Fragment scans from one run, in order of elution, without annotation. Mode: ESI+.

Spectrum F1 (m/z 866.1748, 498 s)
'184.0732','11.8'
'574.4675','5.4'
'682.6262','7.1'
'683.5949','20.1'
'683.6674','4.7'
'778.6149','7.6'
'806.6119','10.9'
'806.6516','5.8'
'807.5869','31.6'
'807.6350','4.4'
'807.6606','4.9'
'808.5761','35.1'
'830.6887','4.3'
'837.1612','5.6'
'837.6774','17.6'
'837.7180','4.6'
'838.6817','5.6'
'866.1752','100.0'

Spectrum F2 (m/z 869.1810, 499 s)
'184.0717','11.6'
'511.3404','4.6'
'654.6130','8.8'
'717.6261','3.3'
'750.5710','3.8'
'778.6060','11.9'
'779.5989','3.5'
'779.6297','5.8'
'782.5606','6.7'
'809.6350','7.5'
'809.6701','8.5'
'810.5992','23.8'
'811.6078','55.8'
'835.7078','6.8'
'837.6819','100.0'
'838.6407','7.7'
'838.6965','23.0'
'841.6122','17.5'
'842.6298','5.8'
'853.6791','4.1'
'863.7067','3.6'
'869.1862','31.2'

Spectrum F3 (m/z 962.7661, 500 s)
'184.0728','6.0'
'858.6717','3.7'
'904.7162','100.0'
'962.7701','75.3'

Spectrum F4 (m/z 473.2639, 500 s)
'59.0637','9.4'
'413.2553','10.2'
'413.2726','23.0'
'413.2891','16.7'
'414.2903','2.1'
'417.1634','9.5'
'473.2673','100.0'

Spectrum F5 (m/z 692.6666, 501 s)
'59.0634','8.1'
'262.2552','1.4'
'301.1395','6.1'
'302.1421','5.1'
'413.2643','13.4'
'414.2707','19.6'
'577.5160','0.8'
'616.5984','2.4'
'616.6243','0.7'
'634.6121','0.6'
'675.5988','0.9'
'690.4474','0.7'
'692.6663','100.0'

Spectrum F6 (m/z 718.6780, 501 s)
'59.0619','5.0'
'59.0729','0.7'
'124.9992','1.0'
'184.0732','11.7'
'185.0642','0.6'
'339.2863','7.9'
'340.2945','2.4'
'577.5126','2.1'
'683.6003','11.7'
'701.6091','3.4'
'718.6820','100.0'

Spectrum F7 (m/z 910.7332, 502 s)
'184.0728','3.8'
'492.3705','15.0'
'632.5894','3.9'
'850.6154','3.7'
'850.6539','3.1'
'852.6815','100.0'

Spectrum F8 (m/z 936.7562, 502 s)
'184.0731','6.1'
'792.6288','3.8'
'851.7010','15.7'
'878.7021','100.0'

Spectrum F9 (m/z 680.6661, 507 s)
'59.0624','12.5'
'383.3127','3.0'
'407.3139','4.7'
'439.1996','2.5'
'495.2650','11.8'
'551.3274','13.9'
'575.5025','6.1'
'604.6092','4.4'
'607.3947','19.0'
'663.4551','57.1'
'680.6674','100.0'

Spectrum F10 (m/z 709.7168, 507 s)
'59.0606','0.9'
'88.1120','20.8'
'236.2401','1.0'
'264.2667','1.9'
'586.5920','1.7'
'604.6058','11.7'
'622.6105','4.5'
'622.6380','0.8'
'632.6312','0.7'
'633.6201','0.8'
'709.7178','100.0'

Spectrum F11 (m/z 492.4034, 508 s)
'60.0818','5.0'
'102.1282','100.0'
'391.2951','6.4'
'492.4084','77.4'

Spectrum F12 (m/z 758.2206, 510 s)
'147.0646','2.0'
'184.0730','3.3'
'207.0315','1.5'
'221.0819','3.9'
'266.9993','0.9'
'281.0504','18.4'
'295.1020','1.1'
'326.9660','1.6'
'341.0168','8.0'
'355.0674','6.7'
'415.0366','5.9'
'429.0885','10.0'
'475.0021','0.6'
'503.1064','14.3'
'741.1944','0.6'
'758.2209','100.0'

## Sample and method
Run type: pooled QC
Method: reversed-phase LC-MS QTOF positive mode
Study: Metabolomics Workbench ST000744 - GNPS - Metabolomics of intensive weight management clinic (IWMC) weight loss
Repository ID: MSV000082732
